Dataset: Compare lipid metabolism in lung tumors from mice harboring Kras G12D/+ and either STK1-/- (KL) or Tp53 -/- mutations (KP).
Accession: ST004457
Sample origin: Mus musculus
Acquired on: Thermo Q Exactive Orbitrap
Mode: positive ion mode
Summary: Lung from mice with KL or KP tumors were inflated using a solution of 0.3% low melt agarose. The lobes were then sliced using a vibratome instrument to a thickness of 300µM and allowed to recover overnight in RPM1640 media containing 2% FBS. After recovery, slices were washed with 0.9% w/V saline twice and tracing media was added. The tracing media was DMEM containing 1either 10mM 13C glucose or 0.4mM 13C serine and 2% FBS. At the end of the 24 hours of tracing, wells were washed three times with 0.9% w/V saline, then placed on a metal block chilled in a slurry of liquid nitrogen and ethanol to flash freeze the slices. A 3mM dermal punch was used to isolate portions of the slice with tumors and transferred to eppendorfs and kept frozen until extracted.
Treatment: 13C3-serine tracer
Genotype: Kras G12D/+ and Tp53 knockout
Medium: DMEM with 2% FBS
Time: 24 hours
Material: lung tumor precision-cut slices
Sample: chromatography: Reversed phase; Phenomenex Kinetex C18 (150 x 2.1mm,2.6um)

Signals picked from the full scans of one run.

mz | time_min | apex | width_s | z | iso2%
972.801 | 16.74 | 3.2e7 | 16 | 1 | 30
975.811 | 16.75 | 2.3e7 | 16 | 1 | 23
680.691 | 16.75 | 9.0e6 | 8 | - | -
681.695 | 16.76 | 8.9e6 | 7 | - | -
682.698 | 16.78 | 7.4e6 | 8 | 1 | 12
880.718 | 16.83 | 2.4e7 | 13 | 1 | -
863.691 | 16.83 | 8.9e6 | 12 | 1 | -
954.790 | 16.87 | 1.2e7 | 16 | - | -
930.754 | 16.87 | 8.6e6 | 12 | 1 | -
842.805 | 16.91 | 1.0e7 | 15 | - | -
841.801 | 16.94 | 1.6e7 | 15 | - | -
955.794 | 16.94 | 8.7e6 | 15 | - | -
897.764 | 16.95 | 9.4e6 | 25 | - | -
894.754 | 16.96 | 1.9e8 | 25 | 1 | 21
973.724 | 16.96 | 1.6e7 | 22 | 1 | 27
899.710 | 16.96 | 9.4e6 | 23 | 1 | 22
968.769 | 16.97 | 2.5e8 | 23 | 1 | 25
918.754 | 17.04 | 1.4e8 | 14 | 1 | 22
953.817 | 17.04 | 1.0e7 | 29 | - | -
880.774 | 17.04 | 8.8e6 | 38 | 1 | 22
929.817 | 17.05 | 1.2e7 | 44 | 1 | -
951.811 | 17.10 | 4.2e7 | 28 | 1 | -
880.804 | 17.11 | 1.5e7 | 23 | 1 | -
950.808 | 17.11 | 1.3e7 | 31 | - | -
874.786 | 17.17 | 3.6e8 | 21 | 1 | 23
877.795 | 17.17 | 3.5e8 | 22 | 1 | 18
879.741 | 17.17 | 1.2e7 | 22 | - | -
948.801 | 17.17 | 4.8e7 | 27 | - | -
796.729 | 17.17 | 1.7e7 | 28 | 1 | -
882.750 | 17.17 | 1.3e7 | 23 | - | -
832.738 | 17.17 | 7.6e6 | 31 | - | -
905.778 | 17.21 | 9.1e6 | 28 | - | -
794.723 | 17.22 | 1.1e8 | 27 | 1 | -
839.780 | 17.23 | 8.0e6 | 19 | 1 | 18
718.649 | 17.24 | 2.4e7 | 18 | 1 | -
818.723 | 17.25 | 7.9e6 | 16 | - | -
873.694 | 17.26 | 8.1e6 | 16 | - | -
868.739 | 17.29 | 2.0e8 | 15 | 1 | -
904.774 | 17.29 | 1.6e7 | 27 | - | -
870.753 | 17.30 | 1.5e8 | 26 | - | -
871.758 | 17.34 | 7.1e7 | 31 | 1 | 7
949.724 | 17.34 | 2.8e7 | 15 | 1 | 24
944.770 | 17.35 | 5.0e8 | 15 | 1 | 24
906.754 | 17.46 | 1.6e7 | 14 | 1 | 20
930.848 | 17.51 | 1.6e7 | 28 | 1 | 33
927.811 | 17.51 | 5.3e7 | 44 | 1 | -
924.801 | 17.51 | 4.7e7 | 43 | 1 | 25
994.785 | 17.51 | 2.9e7 | 13 | 1 | 27
933.858 | 17.51 | 1.0e7 | 29 | 1 | -
949.804 | 17.58 | 3.2e7 | 15 | - | -
901.799 | 17.60 | 9.3e6 | 19 | 1 | -
903.811 | 17.65 | 9.2e6 | 15 | - | -
920.770 | 17.66 | 2.4e8 | 12 | 1 | 23
820.738 | 17.66 | 1.4e7 | 16 | - | -
900.801 | 17.66 | 1.1e7 | 15 | - | -
821.742 | 17.69 | 8.2e6 | 14 | - | -
844.738 | 17.71 | 2.2e7 | 13 | 1 | 17
925.725 | 17.71 | 1.8e7 | 13 | 1 | 20
790.560 | 18.00 | 1.3e7 | 17 | 1 | 16
812.544 | 18.00 | 7.8e6 | 17 | 1 | 17
